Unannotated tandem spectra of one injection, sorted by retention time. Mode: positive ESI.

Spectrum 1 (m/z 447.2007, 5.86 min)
  447.2066 : 100
  429.1897 : 12
  429.1426 : 9
  351.1608 : 8
  341.1732 : 8
  401.1993 : 8
  127.0381 : 7
  415.1318 : 7
  403.1682 : 7
  383.1869 : 7
  411.1777 : 6
  369.1673 : 5
  355.1900 : 5
  145.0489 : 5
  355.1530 : 5
  385.1595 : 5
  429.2280 : 5
  375.1960 : 5
  387.1794 : 5
  189.0910 : 5
  415.1757 : 5
  341.1368 : 5

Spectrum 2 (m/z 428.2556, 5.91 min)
  428.2556 : 100
  392.2783 : 6
  288.1363 : 1
  252.1586 : 1
  365.1588 : 1
  410.1952 : 1
  396.1882 : 1
  382.2033 : 1
  217.1213 : 1
  333.1359 : 1

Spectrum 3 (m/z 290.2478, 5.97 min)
  290.2467 : 100
  138.1272 : 10

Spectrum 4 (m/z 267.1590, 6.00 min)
  249.1473 : 100
  211.0957 : 70
  193.0854 : 68
  151.0719 : 51
  189.1266 : 24
  207.1008 : 19
  207.1365 : 18
  239.1422 : 16
  235.1316 : 16
  209.1163 : 14
  231.1367 : 11
  225.1279 : 10
  221.1309 : 10
  239.1052 : 10
  221.1109 : 9
  235.0954 : 9
  207.1156 : 9
  191.1063 : 8
  183.1014 : 8
  151.0841 : 8
  189.0907 : 8
  225.0919 : 8

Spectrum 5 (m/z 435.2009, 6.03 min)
  435.2070 : 100
  417.1905 : 15
  391.1718 : 9
  403.1766 : 9
  357.1729 : 8
  329.1740 : 8
  403.1304 : 8
  371.1844 : 8
  343.1564 : 7
  373.1622 : 7
  161.1290 : 7
  297.1469 : 7
  329.1386 : 7
  399.1776 : 7
  339.1595 : 7
  311.1635 : 7
  191.1068 : 7
  269.1528 : 6
  375.1433 : 6
  165.0912 : 6
  389.1952 : 6
  373.2002 : 6

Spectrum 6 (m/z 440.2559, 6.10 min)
  408.2286 : 100

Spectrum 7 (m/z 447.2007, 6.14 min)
  447.2062 : 100
  127.0384 : 43
  145.0489 : 34
  429.1877 : 12
  383.1834 : 8
  429.1387 : 8
  207.0680 : 7
  403.1701 : 6
  415.1808 : 6
  355.1514 : 6
  415.1282 : 6
  401.1973 : 6
  369.1676 : 5
  151.0746 : 5
  341.1732 : 5
  285.1475 : 5
  351.1570 : 5
  403.2090 : 5
  411.1745 : 5
  341.1372 : 4
  411.2155 : 4
  385.1971 : 4

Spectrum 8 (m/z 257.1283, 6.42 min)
  257.1291 : 100
  229.1330 : 44
  242.1045 : 30
  228.0884 : 24
  229.0980 : 21
  212.1066 : 12
  240.1014 : 5
  239.1167 : 4
  184.1118 : 2

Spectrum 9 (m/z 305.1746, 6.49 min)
  287.1632 : 100
  245.1525 : 63
  173.0955 : 53
  259.1682 : 45
  247.1318 : 34
  245.1152 : 31
  263.1629 : 30
  151.0746 : 29
  203.1062 : 26
  229.1220 : 25
  273.0858 : 25
  287.1279 : 24
  231.1003 : 23
  259.1310 : 22
  227.1422 : 22
  269.1534 : 22
  227.1061 : 19
  241.1577 : 19
  273.1121 : 18
  217.1209 : 18
  231.1359 : 17
  201.1267 : 15

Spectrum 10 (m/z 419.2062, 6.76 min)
  419.2094 : 100
  401.1958 : 13
  375.1761 : 10
  387.1433 : 9
  373.2016 : 8
  387.1696 : 8
  359.1854 : 7
  327.1564 : 7
  341.1725 : 7
  355.1889 : 6
  359.1519 : 6
  383.1819 : 6
  323.1632 : 6
  401.1557 : 6
  143.1173 : 5
  313.1780 : 5
  285.1465 : 5
  271.1325 : 5
  173.0950 : 5
  369.1670 : 5
  313.1420 : 5
  341.1370 : 5

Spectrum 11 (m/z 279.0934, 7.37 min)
  279.0933 : 100
  219.0560 : 3
  261.1459 : 2
  219.1367 : 2
  247.1327 : 2
  219.0999 : 2
  233.1518 : 1
  205.1220 : 1
  251.1449 : 1
  201.1277 : 1
  237.1289 : 1
  177.0899 : 1
  247.0959 : 1
  251.1063 : 1
  187.1119 : 1
  191.1064 : 1
  163.0754 : 1
  137.0597 : 1
  183.1170 : 1
  261.1117 : 1
  223.1118 : 1
  159.0800 : 1

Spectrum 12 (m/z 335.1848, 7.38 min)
  335.1815 : 100
  303.1577 : 25
  317.1733 : 12
  289.1788 : 6
  275.1245 : 5
  257.1532 : 5
  275.1626 : 5
  271.1679 : 5
  299.1622 : 4
  243.1372 : 4
  229.1213 : 4
  285.1471 : 4
  215.1059 : 4
  261.1443 : 4
  187.1120 : 4
  121.1006 : 4
  233.1156 : 3
  317.1363 : 3
  317.2101 : 3
  243.0998 : 3
  247.0952 : 3
  201.1266 : 3

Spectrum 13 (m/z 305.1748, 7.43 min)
  305.1715 : 100
  287.1623 : 39
  245.1523 : 23
  259.1684 : 21
  207.1375 : 18
  245.1161 : 17
  247.1309 : 15
  231.1001 : 14
  269.1528 : 13
  231.1374 : 12
  189.1267 : 12
  273.1472 : 11
  259.1300 : 11
  203.1062 : 10
  227.1428 : 10
  227.1071 : 10
  151.0752 : 10
  241.1583 : 9
  165.0907 : 8
  149.0951 : 8
  287.1268 : 8
  189.0896 : 8

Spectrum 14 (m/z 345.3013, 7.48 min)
  242.2379 : 100
  241.2348 : 49
  240.2317 : 34
  285.1478 : 13
  226.2155 : 7
  327.1594 : 7
  299.1644 : 5
  327.1949 : 5
  313.1432 : 5

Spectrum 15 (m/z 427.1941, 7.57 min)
  427.1996 : 100
  107.0849 : 9
  409.2005 : 8
  145.1003 : 8
  93.0693 : 8
  133.1005 : 7
  119.0847 : 7
  367.1873 : 7
  381.2033 : 7
  187.1109 : 7
  95.0848 : 7
  147.0797 : 6
  353.2091 : 6
  159.1159 : 6
  135.0800 : 6
  109.1004 : 6
  381.2417 : 6
  241.1220 : 6
  131.0850 : 6
  310.2726 : 5
  171.1160 : 5
  383.2182 : 5

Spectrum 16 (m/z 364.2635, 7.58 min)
  364.2626 : 100
  140.9911 : 63
  318.1061 : 62
  278.0748 : 38
  121.0624 : 25
  161.0956 : 13
  207.1011 : 4
  139.9973 : 3
  138.9917 : 3

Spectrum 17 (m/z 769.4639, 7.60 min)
  769.4613 : 100
  710.4412 : 52
  709.4408 : 27
  692.4335 : 15
  752.4578 : 10
  691.4219 : 8
  674.4094 : 5
  751.4426 : 4
  353.9822 : 3
  607.1783 : 3
  426.1996 : 3
  439.6951 : 3
  304.0167 : 2
  138.9702 : 2
  201.9454 : 2
  186.1376 : 2
  732.9807 : 2
  321.0484 : 2
  463.9177 : 2
  558.7325 : 2
  295.2839 : 2
  124.9625 : 2

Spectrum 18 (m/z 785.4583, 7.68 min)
  785.4558 : 100
  725.4341 : 55
  726.4379 : 41
  707.4241 : 20
  708.4278 : 14
  767.4470 : 11
  768.4554 : 8
  689.4096 : 7
  690.4131 : 6
  184.0742 : 2

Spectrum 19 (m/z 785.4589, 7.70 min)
  785.4600 : 100
  725.4338 : 99
  707.4264 : 33
  689.4135 : 17
  767.4340 : 13
  148.0233 : 5
  267.0527 : 5
  530.2572 : 5
  110.0958 : 5
  455.8661 : 5
  176.1111 : 4
  157.0752 : 4

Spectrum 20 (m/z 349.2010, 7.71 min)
  331.1899 : 100
  221.1165 : 79
  267.1212 : 65
  203.1058 : 62
  249.1115 : 49
  303.1955 : 47
  257.1536 : 45
  285.1837 : 44
  275.1437 : 41
  271.1692 : 37
  219.1010 : 34
  313.1815 : 33
  276.1713 : 31
  289.1794 : 30
  193.0860 : 29
  271.1312 : 28
  331.1527 : 27
  289.1406 : 27
  265.1051 : 24
  229.1220 : 24
  247.0951 : 24
  317.1369 : 24

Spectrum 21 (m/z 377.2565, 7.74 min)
  274.1924 : 100
  303.8968 : 22
  222.9807 : 4

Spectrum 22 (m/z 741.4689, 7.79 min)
  741.4651 : 100
  681.4438 : 18
  682.4465 : 8
  663.4311 : 3
  723.4576 : 3
  664.4330 : 1
  156.1022 : 1
  234.1488 : 1
  308.2247 : 1
  724.4568 : 1
  597.1714 : 1

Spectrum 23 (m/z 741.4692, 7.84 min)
  741.4699 : 100
  681.4344 : 10
  350.2285 : 7
  729.8508 : 5
  173.0959 : 5
  656.4152 : 5
  381.1742 : 5
  146.9303 : 4
  156.8788 : 4
  100.0942 : 4
  166.8530 : 4
  101.0361 : 3

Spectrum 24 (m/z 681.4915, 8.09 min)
  681.4898 : 100
  104.1060 : 13
  553.3501 : 12
  135.0795 : 8
  187.1115 : 7
  109.1004 : 7
  273.7205 : 7
  584.8941 : 6
  590.6103 : 6
  338.8054 : 6
  509.3251 : 6
  106.0869 : 6
  363.9016 : 6
  423.2474 : 6
  649.2679 : 5
  207.1371 : 5
  121.0639 : 5
  400.9899 : 5
  338.8948 : 5
  67.9623 : 5
  76.0998 : 4

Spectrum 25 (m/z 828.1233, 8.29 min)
  536.3193 : 100
  538.3346 : 35
  466.2779 : 11
  346.1840 : 8
  572.2961 : 6
  664.2311 : 5

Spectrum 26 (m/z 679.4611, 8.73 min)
  679.4591 : 100
  184.0728 : 11
  104.1064 : 3
  86.0955 : 1
  520.3187 : 1
  408.8867 : 1

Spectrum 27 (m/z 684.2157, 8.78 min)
  520.3249 : 100
  522.3404 : 34
  521.3282 : 14
  386.2152 : 5
  556.3010 : 5
  426.2465 : 5
  523.3440 : 5

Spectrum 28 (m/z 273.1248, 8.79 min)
  203.0460 : 100
  273.1280 : 62
  255.1733 : 18
  213.1264 : 9
  227.1780 : 6
  71.0851 : 6
  199.1112 : 5
  213.1626 : 5
  255.1365 : 4
  227.1420 : 4
  215.1424 : 4

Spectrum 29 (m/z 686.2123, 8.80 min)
  520.3242 : 100
  522.3372 : 73
  524.3507 : 13
  558.3005 : 6
  386.2146 : 6
  346.1835 : 6
  184.0725 : 5
  132.1013 : 5

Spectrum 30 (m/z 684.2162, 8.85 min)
  520.3250 : 100
  521.3282 : 32
  522.3405 : 28
  523.3440 : 8
  346.1848 : 7
  386.2151 : 5
  556.3023 : 4

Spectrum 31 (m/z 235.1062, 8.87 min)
  235.1055 : 100
  151.0386 : 57
  111.0532 : 23
  152.0418 : 2

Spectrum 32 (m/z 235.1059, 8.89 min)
  235.1054 : 100
  151.0385 : 47
  111.0531 : 18

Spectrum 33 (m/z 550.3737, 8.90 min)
  550.3716 : 100
  184.0724 : 2
  325.2342 : 1
  131.0850 : 1
  104.1063 : 1
  93.0693 : 1
  91.0538 : 1
  105.0694 : 1
  119.0850 : 1
  79.0536 : 1
  73.0278 : 1
  103.0385 : 1
  117.0695 : 1
  95.0853 : 1
  133.1008 : 1
  326.2365 : 1
  121.1000 : 1
  101.0587 : 1
  387.2492 : 1
  145.0998 : 1
  192.1217 : 1
  359.2540 : 1

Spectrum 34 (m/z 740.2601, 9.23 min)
  574.3711 : 100
  576.3820 : 61
  575.3744 : 30
  577.3859 : 13
  578.3950 : 12
  440.2643 : 7
  132.1010 : 6
  480.2896 : 6
  612.3388 : 6
  400.2294 : 5
  104.1059 : 4

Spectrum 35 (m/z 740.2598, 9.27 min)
  574.3712 : 100
  576.3823 : 51
  575.3741 : 22
  400.2307 : 7
  577.3878 : 7
  578.3944 : 7
  612.3461 : 5
  440.2621 : 4
  132.1009 : 4

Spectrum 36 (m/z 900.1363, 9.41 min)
  572.3557 : 100
  574.3713 : 92
  400.2316 : 10
  608.3335 : 10
  736.2456 : 10
  576.3859 : 10
  494.3081 : 8
  610.3461 : 7
  132.1012 : 7
  320.1693 : 7
  190.1070 : 7
  738.2610 : 7
  184.0728 : 6
  573.3621 : 5
  360.1995 : 4

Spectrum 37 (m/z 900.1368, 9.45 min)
  572.3557 : 100
  574.3710 : 99
  608.3329 : 12
  736.2446 : 11
  184.0732 : 10
  190.1065 : 9
  610.3458 : 9
  576.3878 : 8
  320.1683 : 8
  494.3108 : 8
  132.1016 : 7
  400.2319 : 7
  738.2555 : 6
  573.3648 : 5

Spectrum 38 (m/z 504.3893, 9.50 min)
  504.3894 : 100
  313.2726 : 1
  341.2676 : 1
  413.2879 : 1

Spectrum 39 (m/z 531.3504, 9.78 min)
  531.3475 : 100

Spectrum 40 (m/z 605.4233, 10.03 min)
  605.4230 : 100
  184.0734 : 2
  133.1007 : 2
  149.0958 : 2
  145.1009 : 1
  85.0212 : 1
  237.1628 : 1
  522.1735 : 1
  482.0346 : 1
  490.1850 : 1
  528.0295 : 1
  147.1171 : 1
  80.9378 : 1
  55.9368 : 1
  183.9183 : 1
  531.8245 : 1
  114.9109 : 1
  56.0616 : 1
  500.1869 : 1
  222.1700 : 1
  69.9327 : 1

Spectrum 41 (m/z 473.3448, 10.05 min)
  473.3398 : 100
  473.2829 : 34

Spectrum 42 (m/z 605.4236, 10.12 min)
  605.4244 : 100
  109.1007 : 2
  184.0724 : 2
  252.1330 : 2
  341.9172 : 1
  380.8685 : 1
  499.3476 : 1
  377.2728 : 1
  239.1863 : 1
  304.2903 : 1
  319.8123 : 1
  270.7132 : 1
  447.0443 : 1
  71.9502 : 1
  485.3513 : 1
  66.0190 : 1
  294.0512 : 1
  65.9231 : 1
  176.8169 : 1

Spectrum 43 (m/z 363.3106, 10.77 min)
  363.0775 : 100
  362.0703 : 20
  363.1609 : 5
  362.1542 : 1

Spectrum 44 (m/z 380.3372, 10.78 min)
  380.1083 : 100
  379.0977 : 10
  379.3079 : 1

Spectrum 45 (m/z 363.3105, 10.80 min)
  363.0776 : 100
  362.0710 : 20
  363.1561 : 19
  362.1412 : 2

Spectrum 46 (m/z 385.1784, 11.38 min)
  385.1789 : 100
  268.2624 : 1

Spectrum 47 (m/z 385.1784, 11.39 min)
  385.1784 : 100
  268.2632 : 1

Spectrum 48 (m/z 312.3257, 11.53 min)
  312.3250 : 100
  88.0753 : 1

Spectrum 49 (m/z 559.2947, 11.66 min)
  559.2928 : 100

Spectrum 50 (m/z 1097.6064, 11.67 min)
  560.2953 : 100
  559.2924 : 59
  561.2980 : 46

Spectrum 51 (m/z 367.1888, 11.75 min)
  367.1869 : 100
  142.9380 : 98
  160.9484 : 7

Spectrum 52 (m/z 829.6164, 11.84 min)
  531.3640 : 100
  829.6184 : 52
  321.2387 : 26
  657.5035 : 24
  337.2719 : 10
  683.4018 : 8
  467.2316 : 7
  93.0698 : 5
  724.2151 : 5
  59.9686 : 5
  573.2483 : 5
  92.0525 : 5
  82.8665 : 4
  320.6941 : 4

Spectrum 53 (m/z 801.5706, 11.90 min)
  801.5643 : 100
  184.0725 : 20
  151.1110 : 8
  217.2268 : 8
  357.1005 : 7
  92.0261 : 7
  215.9869 : 7
  138.1030 : 7
  50.9689 : 6
  60.9609 : 6
  52.9732 : 5

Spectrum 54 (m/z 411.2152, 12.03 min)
  411.2136 : 100
  142.9381 : 17
  331.2568 : 1
  160.9479 : 1

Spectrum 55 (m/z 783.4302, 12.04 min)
  555.2187 : 100
  783.4264 : 44
  556.2220 : 23
  270.9852 : 10
  273.1790 : 9
  329.0264 : 5

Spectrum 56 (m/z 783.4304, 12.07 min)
  555.2184 : 100
  783.4260 : 46
  556.2217 : 24
  270.9848 : 11
  273.1790 : 9
  329.0263 : 4

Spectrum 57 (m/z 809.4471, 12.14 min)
  555.2186 : 100
  809.4396 : 63
  581.2341 : 57
  270.9849 : 17
  556.2216 : 12
  329.0263 : 10
  299.1945 : 10
  273.1790 : 7
  582.2365 : 6
  473.3422 : 4
  429.3186 : 4

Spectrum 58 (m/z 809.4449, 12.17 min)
  555.2186 : 100
  809.4404 : 62
  581.2343 : 57
  556.2219 : 20
  270.9848 : 19
  582.2362 : 12
  329.0265 : 11
  299.1948 : 8
  273.1791 : 7
  288.9950 : 4

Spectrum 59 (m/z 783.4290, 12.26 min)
  555.2183 : 100
  783.4258 : 46
  556.2215 : 23
  270.9848 : 11
  273.1792 : 9
  329.0268 : 5

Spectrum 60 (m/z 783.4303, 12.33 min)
  555.2184 : 100
  783.4265 : 35
  556.2214 : 22
  270.9847 : 13
  273.1788 : 11
  329.0261 : 6

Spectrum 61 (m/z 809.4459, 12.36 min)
  555.2191 : 100
  809.4412 : 67
  581.2348 : 60
  270.9852 : 18
  556.2216 : 13
  329.0261 : 11
  299.1949 : 9
  582.2365 : 9
  273.1785 : 6

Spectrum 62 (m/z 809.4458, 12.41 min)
  555.2185 : 100
  809.4412 : 84
  581.2337 : 61
  270.9848 : 20
  329.0264 : 10
  299.1945 : 9
  273.1794 : 7
  582.2392 : 5
  556.2242 : 5

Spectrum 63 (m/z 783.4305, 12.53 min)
  555.2186 : 100
  783.4266 : 50
  270.9851 : 10
  556.2217 : 10
  273.1788 : 8
  329.0244 : 4

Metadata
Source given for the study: environmental samples
Instrument: LTQ Orbitrap Elite
Method: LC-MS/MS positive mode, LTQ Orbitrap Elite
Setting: surf zone
Latitude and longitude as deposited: 32.63 N, 117.14 W
Extract: PPL solid-phase extraction
Material: seawater or river water
Dataset: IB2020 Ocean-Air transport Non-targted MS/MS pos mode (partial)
